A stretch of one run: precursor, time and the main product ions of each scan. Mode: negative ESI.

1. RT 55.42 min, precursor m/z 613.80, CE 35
425.87 (18)
427.15 (4)
432.33 (6)
448.88 (27)
453.20 (12)
456.97 (5)
469.56 (6)
471.05 (12)
477.22 (20)
484.13 (9)
498.15 (5)
514.10 (6)
523.33 (19)
525.50 (6)
528.51 (8)
532.28 (14)
540.24 (11)
541.99 (8)
544.05 (5)
545.10 (12)
554.11 (9)
557.78 (9)
567.47 (100)
569.54 (69)
575.33 (23)
576.84 (21)
585.94 (18)
591.64 (8)
592.97 (30)
595.57 (73)
613.69 (55)

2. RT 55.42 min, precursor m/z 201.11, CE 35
139.00 (100)
156.94 (6)
183.06 (48)
185.02 (5)

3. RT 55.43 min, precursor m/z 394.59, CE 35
196.77 (23)
200.95 (17)
231.81 (32)
260.26 (79)
277.07 (11)
279.29 (52)
295.12 (18)
301.09 (35)
305.02 (23)
323.06 (14)
325.17 (57)
327.09 (20)
331.26 (14)
331.96 (22)
333.39 (49)
349.10 (64)
353.14 (33)
358.37 (92)
359.13 (55)
365.70 (28)
376.02 (100)
376.97 (33)

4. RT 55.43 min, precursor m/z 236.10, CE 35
126.06 (5)
145.95 (12)
160.01 (5)
166.20 (6)
172.10 (100)
191.95 (14)
207.99 (11)
218.01 (14)
219.01 (6)
221.95 (5)

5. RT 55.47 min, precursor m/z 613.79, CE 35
197.26 (10)
224.97 (15)
357.47 (13)
396.33 (8)
459.25 (18)
495.35 (14)
510.58 (9)
513.29 (17)
514.15 (13)
522.87 (19)
525.36 (8)
526.89 (10)
540.95 (9)
546.50 (32)
547.43 (9)
549.53 (9)
555.57 (17)
556.74 (14)
566.83 (83)
567.63 (44)
568.76 (19)
569.65 (20)
586.32 (8)
594.98 (26)
595.95 (100)
597.12 (6)
613.58 (11)

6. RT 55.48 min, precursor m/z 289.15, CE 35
253.24 (28)
255.14 (4)
271.18 (100)

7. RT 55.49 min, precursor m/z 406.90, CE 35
288.89 (5)
292.94 (15)
310.99 (100)
360.40 (8)
361.36 (10)
363.24 (7)
370.15 (5)
388.78 (41)
389.62 (15)
391.98 (11)
393.01 (17)
397.55 (7)

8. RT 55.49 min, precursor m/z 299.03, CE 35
255.17 (6)
281.12 (15)
283.09 (100)

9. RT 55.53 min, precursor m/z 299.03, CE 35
209.02 (8)
253.21 (4)
255.19 (5)
280.52 (4)
281.27 (14)
282.98 (100)

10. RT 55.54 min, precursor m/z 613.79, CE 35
224.88 (5)
249.94 (9)
379.54 (8)
389.55 (7)
495.17 (5)
496.19 (24)
517.46 (5)
529.52 (12)
530.13 (4)
531.28 (10)
545.16 (5)
546.03 (5)
550.35 (17)
567.34 (10)
568.49 (50)
573.57 (10)
582.97 (22)
593.70 (7)
594.97 (100)
595.86 (5)
596.68 (9)
599.85 (8)

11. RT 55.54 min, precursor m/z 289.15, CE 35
253.25 (20)
271.19 (100)

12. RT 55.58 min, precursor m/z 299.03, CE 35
208.97 (5)
281.33 (18)
283.13 (100)

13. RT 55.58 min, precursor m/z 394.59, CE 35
181.98 (8)
230.78 (8)
233.85 (10)
249.25 (25)
254.92 (12)
294.16 (26)
302.63 (31)
306.02 (9)
307.27 (9)
309.27 (7)
310.36 (10)
314.23 (11)
326.46 (21)
331.96 (6)
335.17 (31)
347.88 (51)
348.93 (5)
349.98 (40)
351.09 (78)
358.10 (29)
358.92 (25)
363.21 (23)
375.98 (50)
376.95 (100)
379.20 (15)
384.98 (15)

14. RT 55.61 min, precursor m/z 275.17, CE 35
230.90 (8)
257.18 (100)

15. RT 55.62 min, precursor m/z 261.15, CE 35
214.96 (6)
243.12 (100)

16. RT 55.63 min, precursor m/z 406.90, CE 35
292.93 (11)
310.93 (100)
360.25 (4)
370.63 (7)
389.08 (34)
392.33 (9)
393.26 (8)

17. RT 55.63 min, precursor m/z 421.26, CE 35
205.08 (11)
245.24 (17)
285.35 (7)
305.10 (9)
317.21 (8)
339.18 (21)
341.00 (15)
353.28 (17)
357.33 (43)
361.18 (11)
363.07 (7)
375.25 (100)
376.39 (23)
377.35 (8)
385.25 (23)
386.19 (13)
387.44 (7)
401.52 (11)
403.14 (61)
404.23 (22)
407.23 (8)
411.37 (11)

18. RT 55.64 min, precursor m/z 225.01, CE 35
163.13 (4)
181.05 (5)
207.03 (74)
208.98 (100)

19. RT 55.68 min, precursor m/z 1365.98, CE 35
1345.99 (100)

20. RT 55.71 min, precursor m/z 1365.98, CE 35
618.11 (100)
747.28 (45)
1365.67 (66)

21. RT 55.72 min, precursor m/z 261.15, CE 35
214.85 (6)
217.02 (5)
243.09 (100)

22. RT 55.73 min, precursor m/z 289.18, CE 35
253.16 (5)
271.28 (100)

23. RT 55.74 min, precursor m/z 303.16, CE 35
258.97 (6)
267.30 (4)
285.18 (100)

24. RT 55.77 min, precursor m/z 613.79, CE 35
310.68 (14)
344.19 (12)
355.82 (14)
384.36 (18)
388.27 (17)
398.25 (11)
401.27 (5)
432.05 (6)
517.30 (100)
524.34 (21)
533.71 (31)
534.32 (8)
550.50 (24)
553.24 (4)
567.06 (59)
567.99 (21)
569.25 (27)
570.45 (7)
573.16 (31)
575.03 (12)
587.04 (10)
595.76 (82)
598.14 (16)
604.62 (14)

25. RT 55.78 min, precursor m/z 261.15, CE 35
214.92 (5)
243.19 (100)

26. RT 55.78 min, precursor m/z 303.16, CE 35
259.15 (8)
261.05 (4)
267.23 (7)
269.20 (4)
285.28 (100)

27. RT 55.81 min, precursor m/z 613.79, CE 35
235.24 (16)
269.24 (20)
270.06 (33)
335.15 (66)
357.29 (21)
371.07 (25)
421.03 (17)
421.71 (46)
427.97 (35)
435.08 (29)
440.05 (42)
445.51 (33)
477.38 (14)
509.11 (44)
513.37 (66)
517.31 (35)
525.40 (8)
528.00 (27)
530.49 (14)
540.13 (100)
551.25 (64)
567.15 (46)
569.68 (60)
570.80 (66)
578.00 (57)
595.30 (37)
596.11 (37)
596.80 (9)
604.48 (35)

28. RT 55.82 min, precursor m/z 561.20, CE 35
264.86 (8)
311.55 (7)
357.33 (7)
410.98 (14)
430.46 (9)
431.81 (19)
443.29 (18)
449.32 (8)
472.71 (7)
477.37 (37)
486.67 (29)
488.86 (7)
489.50 (7)
492.68 (35)
496.72 (22)
498.59 (19)
513.44 (38)
515.21 (100)
517.02 (5)
517.98 (27)
525.24 (6)
528.25 (8)
539.02 (14)
542.53 (14)
543.44 (31)
546.61 (11)
551.49 (9)
556.97 (10)
560.81 (8)

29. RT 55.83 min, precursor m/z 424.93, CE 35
147.66 (7)
267.16 (7)
278.95 (8)
299.24 (13)
311.29 (7)
318.71 (14)
329.31 (26)
335.41 (7)
336.50 (9)
357.07 (8)
362.96 (5)
379.30 (36)
380.28 (5)
381.25 (45)
382.12 (10)
402.01 (8)
405.10 (9)
406.21 (58)
407.15 (100)

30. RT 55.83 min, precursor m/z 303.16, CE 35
241.09 (4)
267.17 (7)
285.15 (100)
287.22 (4)

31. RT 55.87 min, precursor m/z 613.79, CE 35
243.92 (14)
253.67 (22)
263.18 (7)
297.39 (17)
440.23 (25)
459.92 (25)
467.41 (8)
476.86 (34)
489.94 (21)
523.55 (10)
526.05 (41)
526.77 (23)
531.71 (10)
539.11 (27)
541.20 (10)
545.00 (48)
554.91 (7)
567.10 (61)
568.09 (97)
570.16 (100)
571.23 (44)
573.17 (21)
590.83 (22)
595.11 (65)
596.05 (100)
598.27 (8)
611.78 (20)

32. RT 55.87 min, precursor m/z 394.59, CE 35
135.13 (4)
244.02 (4)
246.24 (7)
264.99 (6)
282.51 (5)
293.86 (9)
298.44 (6)
299.11 (12)
327.24 (7)
339.86 (8)
341.07 (7)
348.11 (10)
349.05 (21)
350.31 (16)
351.17 (16)
357.30 (25)
358.24 (45)
359.18 (8)
365.94 (37)
367.04 (7)
370.12 (8)
374.33 (5)
375.97 (83)
376.74 (4)
377.34 (100)
378.07 (4)
386.54 (6)
394.22 (8)

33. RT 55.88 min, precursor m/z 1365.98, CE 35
1105.81 (100)

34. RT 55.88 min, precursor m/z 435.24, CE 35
142.93 (7)
217.17 (15)
229.40 (22)
244.73 (15)
259.33 (12)
289.00 (20)
305.04 (76)
321.07 (28)
335.35 (7)
338.95 (10)
347.10 (10)
353.42 (5)
359.05 (7)
360.90 (7)
361.59 (8)
366.97 (37)
371.52 (5)
376.41 (12)
389.18 (100)
391.17 (71)
399.14 (11)
400.27 (27)
404.51 (21)
416.65 (85)
417.51 (25)
418.31 (16)
420.55 (25)
425.25 (9)
435.14 (44)

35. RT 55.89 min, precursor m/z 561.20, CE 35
161.78 (20)
223.98 (10)
296.95 (9)
302.12 (31)
425.09 (19)
428.31 (18)
431.22 (12)
456.45 (8)
457.72 (27)
458.66 (42)
464.95 (9)
475.99 (6)
485.39 (13)
487.18 (20)
487.87 (8)
501.37 (6)
514.72 (41)
517.42 (29)
518.30 (13)
526.00 (29)
534.88 (14)
542.57 (100)
543.33 (64)
543.98 (21)

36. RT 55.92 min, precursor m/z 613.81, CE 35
229.29 (17)
341.72 (9)
385.46 (6)
405.66 (36)
441.02 (7)
465.33 (8)
483.54 (27)
490.66 (27)
521.35 (43)
525.09 (20)
545.02 (20)
549.63 (10)
553.05 (10)
558.33 (39)
565.35 (58)
567.74 (100)
568.50 (37)
576.13 (12)
578.11 (13)
579.62 (8)
584.42 (10)
591.21 (7)
594.65 (26)
595.27 (48)
595.87 (18)
604.49 (44)
614.06 (10)

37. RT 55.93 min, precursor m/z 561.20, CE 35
170.56 (8)
215.13 (6)
260.91 (7)
357.25 (12)
374.18 (6)
389.07 (100)
410.40 (7)
429.62 (20)
459.93 (42)
471.01 (21)
479.01 (5)
479.72 (9)
483.10 (5)
485.43 (25)
491.01 (8)
498.38 (42)
499.24 (29)
501.25 (48)
515.24 (39)
517.39 (47)
528.91 (14)
542.16 (6)
542.87 (70)
544.21 (80)

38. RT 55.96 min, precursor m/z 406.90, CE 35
292.99 (18)
311.04 (100)
361.15 (8)
371.15 (5)
388.94 (64)

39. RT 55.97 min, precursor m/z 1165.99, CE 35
956.61 (13)
1005.97 (100)
1111.32 (7)
1119.40 (5)
1134.76 (15)

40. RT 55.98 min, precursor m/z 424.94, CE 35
211.03 (6)
225.01 (22)
235.42 (10)
277.34 (44)
282.02 (28)
327.29 (8)
329.28 (11)
335.33 (14)
338.98 (11)
341.06 (11)
343.12 (21)
353.24 (13)
357.39 (9)
363.39 (28)
365.27 (17)
366.18 (22)
378.38 (32)
379.09 (98)
380.05 (18)
381.24 (18)
387.40 (100)
388.13 (12)
389.18 (44)
405.20 (20)
406.17 (15)
407.10 (81)
408.22 (17)
409.14 (9)

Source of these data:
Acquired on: LTQ-FT (Thermo Fisher Scientific)
This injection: blank or medium control
Title: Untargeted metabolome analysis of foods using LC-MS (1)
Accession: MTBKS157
